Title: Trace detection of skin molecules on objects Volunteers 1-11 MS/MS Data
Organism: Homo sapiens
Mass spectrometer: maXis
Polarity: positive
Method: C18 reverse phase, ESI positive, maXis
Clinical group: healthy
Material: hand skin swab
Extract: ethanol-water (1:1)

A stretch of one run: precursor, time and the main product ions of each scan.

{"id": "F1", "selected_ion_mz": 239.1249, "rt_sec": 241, "data": [[97.0650, 543], [109.1053, 321], [124.0435, 310], [126.0295, 250], [151.0990, 212], [154.9889, 266], [161.1247, 196], [176.1132, 223], [177.0435, 326], [180.9657, 321], [181.0380, 293], [191.0995, 245], [197.1179, 245], [199.0662, 196], [216.0806, 277], [217.0436, 272], [222.1245, 277], [223.0918, 283], [223.2137, 190], [225.8661, 315], [237.1100, 326], [239.1228, 1000]]}

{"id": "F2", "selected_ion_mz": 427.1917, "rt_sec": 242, "data": [[94.0767, 722], [106.0359, 658], [117.0542, 570], [139.0425, 582], [144.0755, 621], [163.0364, 545], [171.1080, 582], [187.0901, 621], [193.0815, 557], [205.0767, 747], [222.9998, 557], [227.1622, 557], [243.1630, 595], [273.0684, 621], [309.1643, 621], [313.0864, 709], [331.1756, 671], [368.6794, 772], [384.1755, 684], [385.1077, 797], [420.6810, 557], [425.2180, 1000]]}

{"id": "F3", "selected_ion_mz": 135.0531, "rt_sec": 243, "data": [[88.0365, 90], [93.0704, 90], [115.0274, 101], [115.9658, 21], [124.0546, 99], [135.0536, 1000]]}

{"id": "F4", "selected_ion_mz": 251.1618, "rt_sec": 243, "data": [[110.0651, 169], [114.9059, 157], [126.9735, 202], [173.1433, 112], [223.0948, 198], [231.0818, 176], [234.1973, 49], [234.9375, 206], [241.0926, 191], [242.2675, 56], [245.0616, 64], [245.9934, 259], [249.0035, 22], [251.1650, 1000]]}

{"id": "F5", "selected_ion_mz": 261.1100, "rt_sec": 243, "data": [[107.0891, 294], [135.0911, 200], [165.0309, 350], [185.1798, 269], [217.0699, 262], [219.9363, 194], [234.1181, 275], [236.9538, 250], [243.2374, 137], [261.1078, 1000]]}

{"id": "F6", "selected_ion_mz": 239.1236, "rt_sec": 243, "data": [[95.0475, 368], [109.0990, 352], [140.1304, 96], [153.0857, 280], [157.0059, 288], [162.0044, 336], [172.9915, 368], [177.1679, 328], [188.0244, 328], [199.9960, 344], [200.2042, 304], [209.0318, 168], [217.0464, 352], [218.0086, 288], [233.0634, 248], [239.1200, 1000]]}

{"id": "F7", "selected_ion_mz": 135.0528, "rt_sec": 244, "data": [[104.0220, 354], [117.9596, 374], [124.9666, 136], [135.0532, 1000]]}

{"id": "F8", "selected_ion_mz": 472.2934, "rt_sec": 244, "data": [[99.0482, 359], [103.0385, 314], [120.0773, 391], [166.0877, 321], [178.0956, 333], [185.0904, 295], [189.0620, 391], [193.1145, 340], [201.1113, 481], [205.1620, 365], [216.1187, 417], [217.1577, 295], [241.0925, 372], [270.0987, 353], [287.1677, 346], [309.1451, 340], [389.2480, 308], [426.2345, 314], [455.2329, 327], [469.5683, 314], [470.2707, 353], [472.2863, 1000]]}

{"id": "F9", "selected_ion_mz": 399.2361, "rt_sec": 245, "data": [[93.0685, 765], [111.0856, 882], [159.1163, 735], [167.1454, 691], [184.0717, 750], [186.0984, 706], [189.1031, 779], [209.1179, 676], [229.1297, 662], [235.1325, 897], [237.1068, 765], [254.0660, 735], [275.2120, 838], [280.1668, 941], [282.0642, 765], [364.2322, 706], [367.2561, 691], [382.0730, 691], [397.1433, 691], [397.1770, 1000], [397.2281, 853], [399.2391, 853]]}

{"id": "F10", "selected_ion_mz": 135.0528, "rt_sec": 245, "data": [[93.9860, 226], [97.9724, 151], [106.9965, 144], [107.0870, 132], [109.9920, 144], [116.9703, 135], [135.0524, 1000]]}

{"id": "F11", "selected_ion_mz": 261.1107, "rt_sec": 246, "data": [[102.0496, 106], [135.0564, 117], [144.9865, 16], [153.1029, 117], [180.9443, 90], [189.1797, 27], [202.0574, 106], [203.0764, 90], [205.1222, 66], [207.1382, 96], [208.0781, 106], [216.9790, 164], [236.9721, 135], [245.1145, 98], [245.1955, 125], [250.1157, 122], [252.1328, 159], [261.1085, 1000]]}

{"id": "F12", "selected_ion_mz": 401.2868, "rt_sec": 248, "data": [[78.9125, 89], [83.0846, 78], [111.0773, 85], [125.0935, 76], [149.1301, 83], [200.8916, 101], [210.0914, 101], [215.1286, 78], [221.0882, 85], [290.0670, 83], [297.2480, 80], [298.1986, 80], [327.1056, 96], [333.3255, 80], [338.0956, 78], [363.2198, 78], [370.1589, 83], [373.1342, 85], [379.1787, 83], [380.6712, 80], [398.0638, 80], [401.2854, 1000]]}

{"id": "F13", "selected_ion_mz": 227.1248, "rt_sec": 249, "data": [[97.9725, 362], [126.0965, 228], [141.1707, 370], [145.9317, 457], [158.8731, 228], [163.1457, 291], [167.9539, 165], [175.0354, 220], [183.1448, 205], [183.9262, 197], [184.9700, 386], [185.0933, 181], [208.1729, 472], [209.1514, 354], [227.1229, 1000]]}

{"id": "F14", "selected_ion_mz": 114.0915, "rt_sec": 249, "data": [[86.0603, 368], [96.0819, 215], [114.0896, 1000]]}

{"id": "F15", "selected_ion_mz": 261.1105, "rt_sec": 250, "data": [[100.0464, 64], [111.0814, 73], [145.0990, 70], [149.0911, 60], [163.1099, 76], [192.0739, 58], [197.9256, 61], [199.1615, 69], [200.0972, 73], [202.1082, 72], [213.0710, 83], [215.0788, 66], [215.1313, 75], [230.0609, 64], [233.1179, 58], [235.0624, 69], [239.0524, 60], [239.9851, 66], [245.1892, 58], [255.1132, 69], [256.0162, 76], [261.1085, 1000]]}

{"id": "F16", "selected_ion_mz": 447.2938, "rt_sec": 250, "data": [[181.0593, 95], [205.1335, 80], [217.0786, 85], [227.1231, 74], [236.1614, 75], [250.0590, 82], [257.1025, 77], [272.1816, 70], [274.1341, 112], [277.1357, 75], [285.0785, 72], [289.1867, 87], [297.1586, 94], [335.1833, 129], [349.1145, 116], [369.2369, 80], [403.2466, 85], [405.7146, 77], [411.2659, 87], [445.1054, 101], [445.2442, 84], [447.2904, 1000]]}

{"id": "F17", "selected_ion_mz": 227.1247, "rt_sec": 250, "data": [[83.0845, 196], [97.0630, 293], [124.1165, 288], [138.1293, 266], [143.9943, 125], [147.1160, 223], [149.0595, 223], [150.1371, 196], [163.9340, 130], [165.1228, 277], [177.0513, 234], [179.0523, 179], [180.1757, 315], [186.9540, 120], [187.1036, 185], [198.8108, 245], [202.0601, 179], [204.9940, 245], [208.1756, 299], [210.1892, 272], [227.1241, 1000]]}

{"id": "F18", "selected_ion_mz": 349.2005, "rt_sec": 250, "data": [[111.0772, 617], [113.0543, 783], [121.0798, 700], [123.1038, 816], [147.1184, 683], [170.1518, 500], [190.1438, 483], [193.0592, 933], [196.1221, 750], [197.1317, 816], [202.1110, 750], [233.1543, 633], [237.1221, 617], [259.9230, 783], [289.0886, 633], [291.1623, 733], [304.1627, 717], [309.1746, 1000], [314.2204, 483], [320.9083, 483], [331.2405, 550], [347.1848, 683]]}

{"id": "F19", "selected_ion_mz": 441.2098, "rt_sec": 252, "data": [[97.0650, 110], [102.0496, 112], [123.1148, 96], [131.0873, 112], [152.0612, 130], [161.0565, 98], [181.0727, 102], [189.1140, 122], [193.0427, 114], [247.1083, 110], [259.1220, 104], [261.1494, 126], [267.1230, 92], [283.1576, 100], [295.2555, 92], [319.0761, 108], [357.2741, 100], [366.1441, 128], [426.3332, 108], [428.9407, 96], [439.2620, 112], [441.2071, 1000]]}

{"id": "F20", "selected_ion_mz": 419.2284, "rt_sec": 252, "data": [[111.0783, 364], [120.0861, 444], [157.0904, 397], [160.1345, 338], [181.0504, 603], [202.1393, 344], [208.0666, 404], [227.0542, 358], [227.1227, 530], [231.1236, 1000], [234.1150, 364], [245.1386, 556], [261.1204, 331], [286.1205, 338], [307.2019, 338], [321.1685, 338], [376.2215, 338], [384.2104, 470], [398.7105, 384], [401.2150, 967], [416.2623, 464], [417.2167, 477]]}

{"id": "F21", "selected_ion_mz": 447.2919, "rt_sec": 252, "data": [[157.1455, 129], [171.1027, 114], [193.0814, 107], [197.1346, 141], [219.9805, 119], [234.0907, 122], [247.0895, 126], [255.1736, 107], [281.1498, 107], [297.0798, 117], [339.1003, 141], [342.1006, 114], [373.1570, 114], [373.2031, 114], [374.0950, 117], [403.2507, 109], [414.1954, 136], [427.3193, 126], [429.2497, 117], [444.2415, 112], [445.2599, 272], [447.2925, 1000]]}

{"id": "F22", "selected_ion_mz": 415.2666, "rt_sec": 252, "data": [[125.0979, 154], [147.0654, 128], [155.1721, 157], [156.1150, 151], [213.1070, 160], [220.0926, 135], [227.1347, 170], [249.1823, 131], [263.1201, 125], [286.1159, 147], [286.9992, 128], [302.1422, 212], [309.0662, 157], [317.8481, 135], [352.1386, 154], [355.1007, 131], [370.4342, 218], [387.2337, 167], [394.6621, 151], [401.2403, 157], [413.2528, 128], [415.2696, 1000]]}

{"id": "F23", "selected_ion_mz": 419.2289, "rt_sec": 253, "data": [[101.0636, 297], [107.0871, 248], [107.1015, 257], [125.0932, 431], [167.0761, 302], [193.0934, 272], [195.0264, 233], [201.1115, 287], [213.1044, 277], [214.1088, 312], [226.0873, 248], [227.1290, 812], [231.1241, 490], [245.1382, 664], [286.1308, 292], [302.1509, 238], [306.3347, 297], [366.0339, 267], [383.1926, 376], [401.2174, 1000], [412.2106, 337], [417.2533, 391]]}

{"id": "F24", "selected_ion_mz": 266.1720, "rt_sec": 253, "data": [[91.0591, 241], [111.0794, 347], [113.0586, 236], [139.0331, 181], [152.9529, 231], [158.1194, 196], [166.0007, 231], [173.0988, 211], [177.1309, 231], [180.1613, 55], [187.1173, 156], [222.0326, 156], [228.1044, 261], [233.1150, 236], [243.0855, 171], [244.9278, 256], [249.1102, 196], [249.1522, 266], [249.1856, 141], [266.1719, 1000]]}

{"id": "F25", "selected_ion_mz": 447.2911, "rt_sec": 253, "data": [[125.0957, 160], [138.0522, 163], [174.0579, 160], [189.0567, 150], [219.1113, 170], [231.9595, 190], [245.0275, 204], [288.2204, 160], [289.1091, 153], [291.1112, 156], [295.1190, 170], [319.1793, 180], [320.2533, 170], [361.2060, 167], [363.1743, 173], [363.2159, 156], [381.1486, 160], [393.2373, 187], [409.0951, 153], [416.2828, 160], [444.7281, 167], [447.2951, 1000]]}

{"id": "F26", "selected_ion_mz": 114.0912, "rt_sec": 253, "data": [[86.0593, 219], [86.1194, 80], [87.0651, 239], [101.0376, 214], [114.0934, 1000]]}

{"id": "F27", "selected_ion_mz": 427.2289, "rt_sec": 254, "data": [[135.0842, 217], [163.0745, 188], [181.8122, 206], [211.0866, 181], [226.0933, 188], [235.1510, 220], [267.1223, 235], [335.2485, 188], [343.1463, 188], [354.0560, 245], [365.2846, 173], [390.6660, 220], [407.2346, 209], [412.3276, 206], [413.2247, 173], [416.7577, 170], [425.1873, 235], [425.2019, 177], [425.2526, 278], [425.2775, 170], [425.2859, 195], [427.2302, 1000]]}

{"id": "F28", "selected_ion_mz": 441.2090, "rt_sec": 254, "data": [[131.0714, 165], [164.0487, 178], [190.0534, 174], [227.0603, 229], [236.1310, 191], [239.0925, 169], [255.1039, 199], [262.1195, 229], [279.7643, 195], [283.0507, 169], [286.2115, 191], [299.1507, 212], [310.0707, 182], [319.1046, 220], [338.1759, 284], [362.1743, 169], [385.7520, 203], [399.1119, 178], [403.2708, 191], [438.2591, 225], [439.2327, 178], [441.2096, 1000]]}

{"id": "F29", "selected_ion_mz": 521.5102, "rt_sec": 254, "data": [[93.0781, 322], [97.0984, 329], [133.0875, 308], [171.1028, 378], [185.1474, 308], [209.0749, 413], [221.1148, 336], [261.1045, 322], [333.2346, 350], [337.1052, 371], [337.1819, 434], [353.0724, 350], [364.2135, 308], [367.1268, 308], [458.2936, 336], [505.2611, 357], [505.7664, 392], [506.1422, 308], [507.5123, 343], [510.4962, 385], [519.2121, 406], [519.3203, 1000]]}

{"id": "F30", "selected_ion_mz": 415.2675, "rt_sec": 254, "data": [[82.0364, 202], [82.9360, 179], [95.0863, 175], [125.0962, 183], [143.1103, 171], [145.0464, 187], [170.1208, 202], [181.0509, 179], [195.0625, 183], [201.1284, 179], [209.1267, 179], [269.1028, 202], [297.1176, 171], [302.1455, 319], [319.1153, 222], [320.1002, 179], [322.1960, 175], [329.1554, 167], [344.1565, 191], [353.2892, 179], [401.2217, 206], [415.2679, 1000]]}

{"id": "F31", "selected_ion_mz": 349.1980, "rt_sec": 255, "data": [[89.0565, 236], [107.0830, 191], [165.1101, 211], [203.0822, 256], [233.0786, 176], [233.1150, 211], [235.1205, 196], [248.2038, 191], [267.1228, 226], [267.1734, 327], [284.1492, 276], [294.1801, 276], [307.1881, 226], [307.2613, 181], [308.9545, 231], [317.1890, 246], [329.2240, 196], [330.2822, 186], [341.0201, 221], [347.1739, 211], [347.2072, 181], [349.1964, 1000]]}

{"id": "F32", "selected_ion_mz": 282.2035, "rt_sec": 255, "data": [[149.1421, 215], [156.9935, 195], [168.1395, 184], [169.0485, 211], [181.1584, 164], [190.9978, 125], [197.1067, 176], [221.1177, 188], [226.2548, 125], [236.1768, 172], [237.1743, 219], [239.1232, 133], [247.2397, 188], [249.1887, 156], [252.0886, 207], [261.1224, 219], [263.1330, 148], [265.1468, 133], [266.1452, 152], [270.1217, 242], [280.1303, 176], [282.2042, 1000]]}

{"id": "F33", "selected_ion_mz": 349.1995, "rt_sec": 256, "data": [[111.0794, 768], [146.8822, 218], [147.0413, 380], [155.1053, 211], [188.1416, 268], [189.0949, 268], [207.0667, 260], [207.1039, 423], [219.1083, 359], [223.1245, 190], [235.1387, 204], [238.1063, 225], [249.0505, 338], [253.1413, 225], [267.1520, 218], [293.2188, 239], [307.2647, 310], [322.1709, 380], [327.1773, 253], [331.2733, 260], [332.2115, 197], [349.1999, 1000]]}

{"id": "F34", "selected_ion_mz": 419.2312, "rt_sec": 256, "data": [[153.0537, 423], [157.0832, 441], [191.0663, 441], [227.1290, 1000], [231.1248, 441], [235.0960, 406], [237.0456, 585], [245.1353, 549], [274.0948, 406], [302.0817, 522], [317.1960, 469], [327.1090, 459], [328.2178, 522], [344.0864, 423], [370.1243, 504], [382.2831, 441], [383.2069, 450], [398.2382, 478], [401.2156, 631], [402.2290, 703], [403.2229, 541], [409.6865, 432]]}

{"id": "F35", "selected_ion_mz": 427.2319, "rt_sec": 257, "data": [[104.9735, 225], [137.0537, 270], [203.1075, 221], [207.1409, 299], [209.0776, 274], [210.0738, 284], [224.1117, 230], [231.1210, 216], [239.0370, 216], [250.0840, 211], [257.1790, 245], [267.1486, 211], [289.9447, 216], [296.1594, 348], [315.2047, 304], [323.1067, 211], [366.1819, 235], [377.2327, 211], [384.0620, 250], [401.1405, 216], [425.2439, 427], [427.2323, 1000]]}

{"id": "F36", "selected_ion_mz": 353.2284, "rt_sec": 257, "data": [[109.0636, 262], [140.1444, 209], [154.9664, 320], [158.9657, 227], [162.1334, 267], [179.0363, 215], [215.0700, 331], [229.0785, 518], [230.1061, 192], [241.0337, 267], [241.1819, 250], [252.1295, 262], [264.1598, 192], [268.1052, 331], [275.2746, 215], [293.1777, 238], [294.1320, 233], [335.2232, 302], [346.1404, 256], [351.1690, 407], [351.2110, 477], [353.2270, 1000]]}

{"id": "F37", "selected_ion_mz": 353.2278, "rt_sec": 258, "data": [[109.0968, 350], [123.1125, 358], [141.0878, 365], [165.1151, 307], [171.1260, 292], [221.1500, 285], [241.1395, 270], [246.1461, 416], [249.1037, 255], [260.1794, 307], [267.9195, 328], [270.0920, 277], [276.9501, 314], [277.1289, 350], [277.2216, 321], [284.9776, 394], [294.1695, 241], [317.1780, 270], [333.1689, 328], [334.2370, 277], [351.2113, 467], [353.2310, 1000]]}

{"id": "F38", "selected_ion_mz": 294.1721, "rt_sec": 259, "data": [[85.1035, 271], [93.0684, 168], [99.0818, 214], [126.0963, 189], [128.1121, 250], [140.0403, 1000], [141.0406, 138], [147.1183, 250], [148.1212, 224], [176.9322, 158], [189.1577, 173], [201.0210, 128], [207.1437, 184], [249.2167, 87], [250.0746, 240], [260.1024, 143], [277.2117, 102], [278.2230, 158], [289.2407, 184], [292.1536, 204], [294.1695, 163]]}

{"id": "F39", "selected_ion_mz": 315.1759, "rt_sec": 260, "data": [[85.0760, 437], [101.0955, 690], [139.1151, 676], [159.0987, 704], [168.1497, 408], [173.0778, 521], [181.0432, 507], [187.1036, 535], [211.0667, 620], [232.0229, 423], [247.0582, 634], [249.9174, 493], [263.0974, 479], [275.0668, 521], [278.9829, 831], [284.7394, 1000], [295.0299, 451], [295.2930, 521], [301.1524, 718], [308.9543, 761], [313.2023, 620], [315.1765, 535]]}

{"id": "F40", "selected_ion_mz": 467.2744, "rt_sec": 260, "data": [[153.1373, 260], [171.1027, 351], [180.0731, 292], [211.1331, 351], [221.0821, 292], [227.1201, 286], [238.9571, 364], [251.1263, 279], [267.2007, 325], [283.2144, 286], [312.2316, 357], [315.1694, 403], [334.1681, 338], [336.8895, 299], [350.1967, 279], [390.2020, 351], [434.2418, 286], [449.2581, 260], [465.1951, 299], [465.2108, 279], [465.3069, 292], [467.2733, 1000]]}

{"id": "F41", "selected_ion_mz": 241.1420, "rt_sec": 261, "data": [[127.0116, 268], [142.1625, 345], [159.0938, 303], [163.1151, 246], [167.0221, 134], [180.9416, 268], [181.0888, 282], [215.0965, 380], [215.8059, 162], [217.0347, 155], [220.1015, 275], [221.1236, 282], [241.1443, 1000]]}

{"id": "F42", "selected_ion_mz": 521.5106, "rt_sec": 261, "data": [[81.0755, 642], [86.0954, 642], [102.0637, 716], [114.0929, 605], [181.0594, 666], [236.1676, 629], [251.1327, 555], [254.1454, 555], [270.1479, 605], [270.9035, 629], [297.1313, 666], [313.1145, 629], [359.1827, 555], [387.2104, 703], [430.8254, 605], [439.2297, 592], [457.6807, 592], [498.5240, 555], [498.9843, 580], [507.4936, 592], [519.2933, 1000], [519.3207, 740]]}

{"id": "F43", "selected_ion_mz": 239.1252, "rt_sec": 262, "data": [[85.0614, 104], [96.1209, 50], [105.0286, 81], [134.9802, 79], [141.1281, 79], [156.9736, 73], [159.0863, 102], [163.0745, 77], [179.1035, 96], [181.0862, 85], [189.0485, 50], [193.0898, 65], [193.1616, 79], [206.0320, 104], [216.0514, 58], [217.0377, 69], [220.9463, 90], [227.0573, 104], [239.1238, 1000]]}

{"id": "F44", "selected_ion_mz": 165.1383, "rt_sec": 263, "data": [[82.0634, 180], [84.9642, 161], [96.0878, 275], [111.1151, 265], [121.0996, 161], [123.0796, 256], [125.9915, 232], [132.0684, 100], [138.1283, 1000], [142.0274, 190], [143.9945, 166], [155.0780, 194], [156.9586, 175], [163.0567, 152], [165.1420, 199]]}

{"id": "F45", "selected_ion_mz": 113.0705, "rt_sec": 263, "data": [[86.0597, 1000], [102.0095, 523], [113.0725, 421]]}

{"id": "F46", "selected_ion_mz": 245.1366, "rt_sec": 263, "data": [[82.0274, 460], [97.1023, 518], [115.9894, 230], [129.9400, 245], [130.0964, 266], [135.0524, 425], [143.0722, 209], [153.0661, 388], [187.1245, 1000], [195.0153, 230], [201.9387, 324], [223.0859, 367], [226.1771, 381], [226.2160, 302], [227.0603, 230], [227.1742, 237], [228.1525, 216], [245.1333, 288]]}

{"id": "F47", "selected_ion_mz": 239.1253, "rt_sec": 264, "data": [[113.0627, 20], [116.9337, 16], [123.1171, 18], [141.0194, 19], [165.0871, 18], [175.1800, 18], [182.0249, 18], [187.0846, 16], [193.1035, 21], [197.0221, 17], [200.0551, 17], [206.0719, 19], [207.2097, 18], [215.0316, 34], [221.0999, 19], [221.1680, 17], [225.9138, 17], [228.1194, 16], [229.1117, 19], [230.0908, 16], [230.1076, 25], [239.1258, 1000]]}

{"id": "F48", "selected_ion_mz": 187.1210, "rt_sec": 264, "data": [[95.0863, 146], [118.9055, 43], [123.0817, 130], [127.1102, 125], [141.0879, 56], [143.0983, 95], [145.1062, 38], [163.1178, 212], [163.9391, 66], [164.0614, 133], [169.8563, 51], [184.1743, 66], [187.1216, 1000]]}

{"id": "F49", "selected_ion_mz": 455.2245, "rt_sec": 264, "data": [[162.0651, 60], [171.0971, 62], [175.9205, 90], [177.1175, 64], [186.0740, 73], [192.8217, 61], [211.0955, 114], [214.1029, 60], [225.1044, 65], [239.1275, 80], [240.0868, 60], [245.1348, 104], [259.0996, 76], [267.1217, 93], [285.1323, 66], [408.1621, 66], [410.2744, 61], [417.0987, 70], [417.1393, 74], [445.2608, 81], [453.1182, 73], [455.2231, 1000]]}

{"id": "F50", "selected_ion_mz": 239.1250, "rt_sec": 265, "data": [[111.0542, 75], [134.0367, 171], [144.0038, 158], [163.0744, 175], [164.0893, 283], [170.0092, 121], [185.8895, 54], [208.0379, 171], [211.1707, 158], [215.0963, 208], [223.1184, 262], [237.0394, 233], [239.1234, 1000]]}

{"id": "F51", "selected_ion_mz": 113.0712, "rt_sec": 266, "data": [[84.9494, 807], [86.0596, 1000], [90.0200, 936], [96.0799, 581], [113.0729, 564]]}

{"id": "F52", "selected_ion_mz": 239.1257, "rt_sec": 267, "data": [[81.0719, 104], [86.9575, 136], [95.0863, 85], [109.1031, 107], [123.1126, 78], [130.9963, 109], [163.0846, 83], [164.0817, 107], [170.0585, 97], [180.1372, 92], [182.0401, 83], [196.0498, 126], [199.0520, 107], [199.1390, 19], [205.0823, 75], [206.0461, 80], [213.1145, 97], [222.0206, 49], [239.1257, 1000]]}

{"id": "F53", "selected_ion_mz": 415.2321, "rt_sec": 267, "data": [[107.0829, 440], [128.1055, 520], [143.1070, 470], [170.1934, 570], [171.0793, 530], [171.0975, 530], [175.1458, 480], [189.1250, 640], [200.0973, 550], [237.1497, 530], [264.1341, 560], [265.2375, 460], [273.1735, 490], [307.1949, 450], [310.2422, 450], [313.0792, 590], [341.1742, 450], [375.7009, 460], [383.9453, 590], [413.2203, 460], [413.2516, 730], [415.2292, 1000]]}

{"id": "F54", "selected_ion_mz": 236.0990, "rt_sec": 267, "data": [[107.0562, 219], [108.0876, 260], [115.0786, 308], [130.9985, 425], [149.0207, 96], [151.0573, 110], [175.9548, 329], [188.0188, 315], [191.0389, 233], [197.0242, 240], [203.0367, 308], [225.9347, 356], [227.0541, 301], [231.0697, 343], [236.0965, 1000]]}

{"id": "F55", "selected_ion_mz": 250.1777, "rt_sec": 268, "data": [[115.0531, 71], [145.0920, 48], [157.8170, 12], [161.0945, 100], [183.0964, 39], [194.0722, 89], [210.0799, 29], [211.0929, 85], [211.1334, 79], [211.9462, 40], [212.0737, 83], [218.1673, 79], [231.0729, 96], [231.1666, 15], [232.0733, 118], [232.9178, 87], [233.1218, 87], [241.0896, 110], [247.0897, 64], [250.1769, 1000]]}

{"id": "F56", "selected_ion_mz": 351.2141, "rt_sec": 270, "data": [[97.0630, 529], [109.1032, 588], [125.0534, 647], [148.0414, 515], [168.0827, 779], [169.0899, 588], [183.2093, 691], [210.0797, 647], [218.8904, 647], [226.1770, 853], [236.1340, 632], [291.2027, 618], [294.1254, 515], [296.1550, 794], [300.0869, 706], [305.0653, 662], [315.2119, 544], [326.1349, 515], [328.0557, 632], [349.1982, 868], [349.6983, 544], [351.2172, 1000]]}

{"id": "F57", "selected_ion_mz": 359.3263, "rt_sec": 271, "data": [[89.0659, 122], [95.0824, 96], [120.1013, 91], [121.0645, 100], [121.1126, 89], [137.0887, 96], [141.0926, 89], [183.1769, 93], [189.0866, 116], [201.1085, 113], [239.2923, 111], [240.0837, 113], [240.2312, 1000], [241.2319, 102], [242.2350, 91], [251.0632, 116], [315.1341, 138], [316.0280, 142], [341.1778, 124], [344.1415, 107], [357.1837, 107], [359.3267, 782]]}

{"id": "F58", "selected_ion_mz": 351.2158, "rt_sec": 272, "data": [[127.0317, 322], [183.9072, 313], [185.0038, 469], [190.9152, 339], [193.0786, 400], [205.1221, 322], [211.8447, 130], [212.1198, 391], [228.1313, 409], [235.7795, 287], [263.1136, 122], [270.1314, 383], [275.1955, 348], [277.2217, 87], [287.2148, 313], [288.9534, 261], [307.0938, 443], [307.1182, 235], [312.1578, 383], [331.2079, 209], [349.2102, 409], [351.2109, 1000]]}

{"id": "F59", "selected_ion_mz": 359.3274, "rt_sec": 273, "data": [[81.0702, 35], [160.1014, 39], [183.1687, 38], [195.0848, 43], [212.2330, 32], [213.2425, 33], [221.0499, 37], [229.9164, 37], [240.2309, 1000], [240.8056, 33], [241.2350, 163], [242.2460, 32], [263.3204, 36], [293.1646, 31], [297.2104, 33], [298.2350, 45], [302.7010, 32], [315.1769, 39], [340.2201, 33], [341.1599, 31], [355.2173, 31], [359.3254, 420]]}

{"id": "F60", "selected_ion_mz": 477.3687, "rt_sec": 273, "data": [[89.0585, 172], [113.0635, 190], [119.0835, 223], [169.0745, 223], [175.1196, 204], [209.0463, 182], [221.1504, 186], [233.0696, 179], [241.1483, 186], [249.1440, 190], [250.1782, 1000], [250.2060, 358], [251.1809, 643], [252.1804, 234], [253.1256, 182], [272.1064, 193], [287.1512, 234], [339.1058, 226], [385.2758, 186], [433.1654, 179], [459.2438, 193], [475.2789, 190]]}

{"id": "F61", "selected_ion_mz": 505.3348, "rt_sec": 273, "data": [[140.8731, 174], [166.0879, 161], [173.0820, 134], [203.1021, 236], [215.1345, 184], [219.0731, 167], [235.7981, 157], [275.1529, 167], [278.1600, 148], [282.7631, 193], [299.7359, 161], [305.8720, 184], [373.1689, 161], [376.1910, 144], [379.2175, 197], [387.2810, 138], [390.6977, 138], [405.2545, 138], [453.2665, 138], [485.2868, 144], [503.2946, 374], [505.3372, 1000]]}

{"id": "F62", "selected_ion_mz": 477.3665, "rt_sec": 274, "data": [[91.9284, 114], [97.1022, 154], [233.0815, 151], [235.1112, 120], [249.1258, 128], [250.1768, 1000], [251.1795, 430], [257.2238, 134], [281.7470, 120], [286.2450, 160], [290.2125, 117], [300.2213, 117], [307.1008, 162], [324.2590, 157], [325.8511, 125], [335.1833, 157], [343.2272, 128], [371.2193, 131], [387.1163, 171], [409.8394, 174], [419.2909, 122], [459.1923, 154]]}

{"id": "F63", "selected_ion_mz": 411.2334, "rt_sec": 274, "data": [[156.9461, 308], [173.0098, 278], [188.0707, 406], [191.0389, 398], [212.1777, 278], [213.1320, 308], [239.1109, 346], [257.0388, 293], [279.1092, 323], [285.0953, 316], [285.1591, 353], [288.1156, 474], [302.0471, 338], [328.1493, 346], [341.2367, 338], [366.1821, 376], [375.2500, 286], [380.1783, 398], [385.1934, 376], [390.9922, 331], [391.2350, 308], [411.2316, 1000]]}
